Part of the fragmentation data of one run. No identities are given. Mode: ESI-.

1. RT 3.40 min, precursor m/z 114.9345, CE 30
```text
45.7532		11
48.8629		10
73.3529		10
107.8245		10
114.9345		100
```

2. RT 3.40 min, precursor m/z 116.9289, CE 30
```text
73.0297		1
99.9262		2
116.9290		100
```

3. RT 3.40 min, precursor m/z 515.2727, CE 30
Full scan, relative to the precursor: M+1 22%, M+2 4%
```text
64.0666		11
101.0252		11
515.2745		100
```

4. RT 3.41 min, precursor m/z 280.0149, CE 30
```text
96.4204		12
240.0361		100
240.5391		24
280.0160		29
```

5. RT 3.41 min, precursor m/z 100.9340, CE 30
```text
57.0348		33
59.0142		35
73.0299		100
100.9338		98
```

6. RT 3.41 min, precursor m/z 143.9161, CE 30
```text
60.5013		5
72.0942		5
99.9261		100
143.9158		25
```

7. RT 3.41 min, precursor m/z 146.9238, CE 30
```text
43.3186		27
44.9985		46
46.0038		30
50.6157		29
54.6198		26
72.4207		29
87.7853		30
118.4900		30
118.9669		100
129.6699		29
```

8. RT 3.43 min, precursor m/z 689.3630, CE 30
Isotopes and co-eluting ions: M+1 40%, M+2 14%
```text
285.3258		17
603.3303		30
671.3525		37
689.3600		100
```

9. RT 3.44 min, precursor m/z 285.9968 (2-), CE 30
```text
69.3568		19
109.7719		17
121.7451		17
204.0708		18
246.0154		100
246.5200		41
259.0620		21
285.9981		35
```

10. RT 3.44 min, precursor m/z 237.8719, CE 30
```text
57.7225		26
64.5134		29
98.0257		29
237.8735		100
```

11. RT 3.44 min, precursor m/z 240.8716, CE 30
```text
75.4984		17
194.6360		19
227.6943		24
240.8708		100
```

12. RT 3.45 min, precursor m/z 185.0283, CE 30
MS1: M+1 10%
```text
75.9066		28
86.8754		33
131.9328		26
185.0287		100
```

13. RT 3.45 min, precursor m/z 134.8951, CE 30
```text
43.1716		5
44.7418		5
60.5588		5
60.7021		5
65.1486		5
70.4179		5
123.6778		5
134.8953		100
```

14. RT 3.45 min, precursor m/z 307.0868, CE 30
```text
58.2476		36
72.1482		55
89.8774		34
90.9865		100
100.6705		37
234.9339		36
```

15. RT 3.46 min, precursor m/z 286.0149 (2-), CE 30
```text
60.5866		17
86.5621		16
92.8034		17
93.0383		19
131.6664		18
155.8061		17
231.7859		17
238.8990		15
246.0395		100
261.1904		17
286.0134		48
290.7340		16
433.2733		18
```

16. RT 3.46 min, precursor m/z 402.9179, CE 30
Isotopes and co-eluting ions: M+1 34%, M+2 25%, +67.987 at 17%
```text
62.3122		44
164.4046		42
165.7285		46
174.9569		100
186.7819		37
342.8029		37
```

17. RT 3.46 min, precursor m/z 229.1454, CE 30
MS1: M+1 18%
```text
65.1945		86
90.0560		55
211.1348		100
229.1463		95
```

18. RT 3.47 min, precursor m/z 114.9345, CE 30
```text
80.0805		11
94.0731		13
102.9892		20
114.9345		100
```

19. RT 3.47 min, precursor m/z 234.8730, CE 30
```text
55.4407		28
85.1066		33
89.8562		26
106.5499		33
108.6465		29
158.5187		25
234.8729		100
```

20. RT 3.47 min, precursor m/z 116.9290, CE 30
```text
73.0298		2
99.9261		2
116.9290		100
```

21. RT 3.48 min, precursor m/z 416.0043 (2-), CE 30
```text
133.3317		51
165.5481		40
224.3914		40
238.4650		52
255.2643		44
376.0245		63
416.0031		100
825.8018		47
```

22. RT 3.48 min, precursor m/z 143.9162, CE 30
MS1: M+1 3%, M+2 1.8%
```text
46.5353		5
99.9261		100
118.7636		6
143.9160		31
```

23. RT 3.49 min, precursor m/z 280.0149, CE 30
```text
107.0102		8
240.0367		100
280.0156		26
```

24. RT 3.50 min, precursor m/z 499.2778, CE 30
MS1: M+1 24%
```text
56.4537		51
71.1184		47
180.6326		51
213.2003		48
499.2791		100
```

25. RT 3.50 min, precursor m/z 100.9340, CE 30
```text
57.0348		24
59.0142		24
73.0298		100
100.9341		69
```

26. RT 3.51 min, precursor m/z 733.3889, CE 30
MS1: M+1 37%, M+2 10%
```text
79.0472		18
87.0221		15
340.4010		16
647.3486		18
675.3758		16
719.7526		18
733.3875		100
```

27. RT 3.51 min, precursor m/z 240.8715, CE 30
```text
52.7067		16
116.4304		20
240.8715		100
```

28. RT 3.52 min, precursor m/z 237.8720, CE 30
```text
128.9779		38
135.1823		30
237.8734		100
```

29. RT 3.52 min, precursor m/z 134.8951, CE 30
```text
56.9154		5
113.9483		4
134.8952		100
```

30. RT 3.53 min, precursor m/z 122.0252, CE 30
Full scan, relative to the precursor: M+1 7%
```text
94.0305		22
122.0252		100
```

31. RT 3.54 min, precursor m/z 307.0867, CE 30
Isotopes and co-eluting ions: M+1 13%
```text
90.9864		100
106.1086		21
124.9704		25
178.9679		32
```

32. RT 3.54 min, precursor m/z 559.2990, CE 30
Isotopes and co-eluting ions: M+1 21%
```text
80.6525		7
101.0252		15
351.9059		10
559.2986		100
```

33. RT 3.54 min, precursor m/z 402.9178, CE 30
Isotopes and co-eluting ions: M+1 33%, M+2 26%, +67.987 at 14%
```text
148.0919		30
158.9793		91
174.9571		100
```

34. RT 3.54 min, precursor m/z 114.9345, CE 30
```text
86.0153		10
102.9891		17
114.9344		100
```

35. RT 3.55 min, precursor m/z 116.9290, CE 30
```text
73.0299		1
99.9262		2
116.9290		100
```

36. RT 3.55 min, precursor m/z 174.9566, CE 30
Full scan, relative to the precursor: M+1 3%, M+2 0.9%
```text
44.9984		26
51.9351		2
66.8931		2
80.9221		2
98.0444		2
112.0493		2
118.9667		6
124.1175		2
146.9618		100
174.9568		6
```

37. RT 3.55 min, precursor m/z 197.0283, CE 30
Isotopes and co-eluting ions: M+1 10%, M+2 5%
```text
61.0333		3
75.0959		3
178.8943		11
197.0283		100
```

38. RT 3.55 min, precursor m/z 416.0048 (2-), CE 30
```text
88.0256		19
106.8166		19
159.5677		21
188.5698		20
263.3099		21
376.0272		100
376.5296		31
416.0044		97
```

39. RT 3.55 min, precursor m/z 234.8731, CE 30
```text
62.1305		27
62.1922		28
87.2025		29
96.3462		31
117.3609		31
146.6267		30
161.8823		28
171.7359		28
183.5602		29
234.8727		100
```

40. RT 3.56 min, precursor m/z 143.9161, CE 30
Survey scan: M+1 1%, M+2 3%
```text
50.0777		5
57.4832		5
99.9262		100
102.7654		5
122.7131		4
143.9158		25
```

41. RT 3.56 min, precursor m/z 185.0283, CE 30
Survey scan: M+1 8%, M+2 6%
```text
64.6966		10
72.6068		10
73.5517		10
125.3697		9
137.2168		10
161.3025		13
185.0280		100
```

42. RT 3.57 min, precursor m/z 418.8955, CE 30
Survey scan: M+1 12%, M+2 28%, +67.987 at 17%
```text
174.9567		100
190.2286		51
209.2163		60
281.0231		46
```

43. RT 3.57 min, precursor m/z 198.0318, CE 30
```text
73.1858		34
112.8110		35
198.0315		100
```

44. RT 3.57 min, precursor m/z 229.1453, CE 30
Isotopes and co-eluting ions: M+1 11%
```text
100.4291		74
167.1446		100
225.3474		61
227.2682		66
229.1438		98
```

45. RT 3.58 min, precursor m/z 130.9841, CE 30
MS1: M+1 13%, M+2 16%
```text
44.9985		42
90.9782		38
102.9897		100
```

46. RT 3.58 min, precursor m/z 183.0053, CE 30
```text
59.1516		23
61.0261		25
83.1454		23
87.3046		23
138.0570		39
183.0053		100
```

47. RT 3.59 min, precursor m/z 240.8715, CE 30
```text
53.1440		15
53.5215		17
54.4535		17
137.5593		20
240.8702		100
```

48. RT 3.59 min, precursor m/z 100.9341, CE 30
```text
51.9262		13
59.0141		36
73.0298		100
100.9340		97
```

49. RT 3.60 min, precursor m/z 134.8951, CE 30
```text
44.0022		4
48.9739		4
129.0165		5
134.8951		100
```

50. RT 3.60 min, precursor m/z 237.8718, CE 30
```text
144.8948		27
196.0434		31
209.2400		27
225.8435		23
237.8722		100
```

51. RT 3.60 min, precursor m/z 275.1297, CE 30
```text
50.1277		68
54.7405		65
59.3919		59
82.3154		66
91.0102		72
164.3707		59
231.1407		100
```

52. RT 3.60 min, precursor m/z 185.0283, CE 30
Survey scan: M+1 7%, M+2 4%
```text
49.9522		41
53.9625		40
79.8761		44
108.1090		43
125.0974		100
```

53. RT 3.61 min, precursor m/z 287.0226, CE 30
```text
61.8931		9
115.9658		11
154.9481		22
247.0450		100
287.0225		22
```

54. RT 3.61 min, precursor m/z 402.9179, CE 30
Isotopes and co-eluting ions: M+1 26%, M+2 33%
```text
54.9744		38
158.9786		51
174.9560		100
288.9402		39
```

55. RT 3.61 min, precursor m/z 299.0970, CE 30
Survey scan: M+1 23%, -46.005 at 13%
```text
53.3357		16
55.5940		15
60.6439		15
70.4918		21
73.1944		17
77.7921		16
94.7067		15
102.3043		14
260.9424		16
299.0959		100
```

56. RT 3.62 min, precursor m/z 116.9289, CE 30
```text
73.0298		2
99.9261		2
116.9290		100
```

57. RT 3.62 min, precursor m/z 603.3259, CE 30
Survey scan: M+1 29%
```text
110.9262		11
248.9868		10
253.0253		12
321.1172		11
447.5430		12
603.3239		100
```

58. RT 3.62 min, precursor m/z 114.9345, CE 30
```text
50.9620		9
52.1673		8
63.1204		8
63.8775		9
102.9894		16
114.9346		100
```

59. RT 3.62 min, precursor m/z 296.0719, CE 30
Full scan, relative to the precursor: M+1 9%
```text
67.9472		25
148.9574		24
296.0727		100
```

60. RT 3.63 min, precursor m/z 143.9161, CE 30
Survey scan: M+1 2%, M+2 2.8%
```text
56.2961		4
59.1679		4
93.2017		4
99.9262		100
143.9166		25
```

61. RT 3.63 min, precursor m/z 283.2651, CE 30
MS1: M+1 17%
```text
115.0696		25
151.0679		22
283.2652		100
```

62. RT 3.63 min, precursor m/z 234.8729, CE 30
```text
94.9606		35
101.9132		37
137.9017		37
234.8730		100
```

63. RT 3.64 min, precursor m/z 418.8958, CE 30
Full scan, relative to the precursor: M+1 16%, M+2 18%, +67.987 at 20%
```text
92.6415		25
95.3308		26
130.1735		25
174.9568		100
411.9928		27
```

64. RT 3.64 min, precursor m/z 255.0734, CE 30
```text
52.5665		89
76.4917		83
77.7354		82
114.5453		96
154.3206		77
214.2506		100
```

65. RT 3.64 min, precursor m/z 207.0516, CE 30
```text
143.0506		100
```

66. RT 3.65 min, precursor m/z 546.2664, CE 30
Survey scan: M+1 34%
```text
207.0128		100
208.0166		5
```

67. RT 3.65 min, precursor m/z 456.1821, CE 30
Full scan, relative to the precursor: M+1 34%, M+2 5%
```text
50.9167		24
55.2933		20
116.9293		100
414.6570		21
```

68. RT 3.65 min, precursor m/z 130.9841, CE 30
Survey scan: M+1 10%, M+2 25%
```text
45.5404		31
61.6088		33
102.9894		100
111.8206		36
```

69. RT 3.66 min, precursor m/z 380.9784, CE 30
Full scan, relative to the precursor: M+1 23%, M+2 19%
```text
50.8776		92
52.5260		83
60.1508		88
88.5048		91
135.8432		89
138.7930		93
157.4636		100
164.8836		87
295.6777		96
```

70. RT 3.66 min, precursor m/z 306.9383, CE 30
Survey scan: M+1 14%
```text
99.9260		60
242.9761		100
301.3795		12
```

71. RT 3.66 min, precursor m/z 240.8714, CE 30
```text
104.1624		22
186.1223		22
240.8724		100
```

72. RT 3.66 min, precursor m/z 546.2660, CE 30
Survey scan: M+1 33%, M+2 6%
```text
207.0127		100
208.0160		32
209.0079		5
```

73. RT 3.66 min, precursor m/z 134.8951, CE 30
```text
42.8700		4
55.3057		3
59.5483		3
69.9395		3
71.2382		3
79.2498		3
109.5497		4
134.8951		100
```

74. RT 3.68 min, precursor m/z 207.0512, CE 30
```text
143.0508		100
```

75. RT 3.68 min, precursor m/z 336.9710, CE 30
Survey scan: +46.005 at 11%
```text
62.0313		15
66.0106		14
81.3531		16
91.5357		18
119.4917		15
173.7505		16
207.0129		100
207.5043		20
224.7030		14
265.5066		15
```

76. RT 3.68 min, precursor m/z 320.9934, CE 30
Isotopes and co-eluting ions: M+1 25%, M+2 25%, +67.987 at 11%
```text
181.9807		14
192.2171		12
207.0127		100
235.2755		12
```

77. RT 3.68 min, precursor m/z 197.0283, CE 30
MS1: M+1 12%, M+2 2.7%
```text
178.8925		4
197.0284		100
```

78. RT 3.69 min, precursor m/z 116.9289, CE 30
```text
73.0298		2
99.9261		2
116.9290		100
```

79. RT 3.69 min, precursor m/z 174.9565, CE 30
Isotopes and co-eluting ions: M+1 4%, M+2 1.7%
```text
44.9984		24
118.9669		10
130.0602		4
146.9617		100
174.9576		9
```

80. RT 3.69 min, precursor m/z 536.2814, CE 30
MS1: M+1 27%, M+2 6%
```text
92.9759		4
126.0058		4
167.0379		5
197.0282		100
237.9401		5
```

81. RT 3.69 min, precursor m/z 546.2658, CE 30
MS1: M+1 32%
```text
207.0125		100
208.0167		69
209.0115		36
286.3580		20
```

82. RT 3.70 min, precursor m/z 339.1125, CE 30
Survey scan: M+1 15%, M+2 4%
```text
80.9655		35
82.9614		13
90.9863		47
92.9822		25
120.9969		100
121.9999		30
122.9924		76
127.0046		11
178.9666		28
179.9692		10
180.9628		21
208.9780		36
209.9789		40
210.9730		44
```

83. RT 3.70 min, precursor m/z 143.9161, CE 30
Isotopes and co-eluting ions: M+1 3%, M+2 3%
```text
72.8674		5
84.5080		4
88.4437		4
99.9262		100
143.9165		27
```

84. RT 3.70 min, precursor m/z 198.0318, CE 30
```text
46.2144		12
50.4729		12
55.2835		10
76.1452		10
95.1602		12
198.0315		100
```

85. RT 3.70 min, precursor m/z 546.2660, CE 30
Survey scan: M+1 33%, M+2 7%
```text
162.2710		62
207.0139		100
```

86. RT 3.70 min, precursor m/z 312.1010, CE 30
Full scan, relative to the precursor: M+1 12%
```text
71.0142		3
80.9655		10
82.9615		33
82.9699		5
90.9863		37
91.9896		5
92.9821		100
93.9856		3
179.9701		3
180.9609		32
181.9664		3
227.1302		7
229.1347		3
312.1054		6
```

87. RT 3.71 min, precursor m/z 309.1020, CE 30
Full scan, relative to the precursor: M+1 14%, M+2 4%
```text
63.9626		2
71.0142		5
80.9655		36
82.9613		24
90.9862		100
91.9904		16
92.9821		73
178.9661		26
179.9692		14
180.9608		27
227.1295		8
228.1332		8
229.1353		2
```

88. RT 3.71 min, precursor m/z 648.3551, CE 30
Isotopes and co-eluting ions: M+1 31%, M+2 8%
```text
90.0454		89
97.0822		84
233.0862		85
370.0850		87
410.4327		97
549.8577		99
630.9219		100
```

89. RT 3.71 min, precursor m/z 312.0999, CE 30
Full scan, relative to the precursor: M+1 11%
```text
71.0144		3
80.9654		12
82.9613		34
90.9863		34
91.9902		6
92.9821		100
93.9854		4
178.9663		4
179.9698		4
180.9608		34
181.9650		4
227.1296		8
228.1329		4
229.1353		3
```

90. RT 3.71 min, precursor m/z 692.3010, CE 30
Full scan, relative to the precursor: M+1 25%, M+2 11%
```text
80.9656		10
90.9862		42
98.0981		2
178.9664		51
214.2236		2
227.1302		6
309.1023		100
309.1488		3
310.1060		7
```

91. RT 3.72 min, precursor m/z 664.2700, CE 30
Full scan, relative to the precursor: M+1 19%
```text
80.9654		13
81.0962		12
90.9866		28
101.9890		11
127.0403		13
178.9665		45
233.0769		11
309.1022		100
310.1077		17
420.2918		10
561.0328		10
656.2110		12
```

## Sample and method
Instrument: Thermo Orbitrap Exploris 120
Method: negative ion mode
Treatment: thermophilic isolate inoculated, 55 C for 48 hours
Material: sterilized milk culture
Group: thermophile
Strain: isolate FR1
This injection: chromatography: Reversed phase; ACQUITY UPLC HSS T3 (150 x 2.1mm,1.8um)
Dataset: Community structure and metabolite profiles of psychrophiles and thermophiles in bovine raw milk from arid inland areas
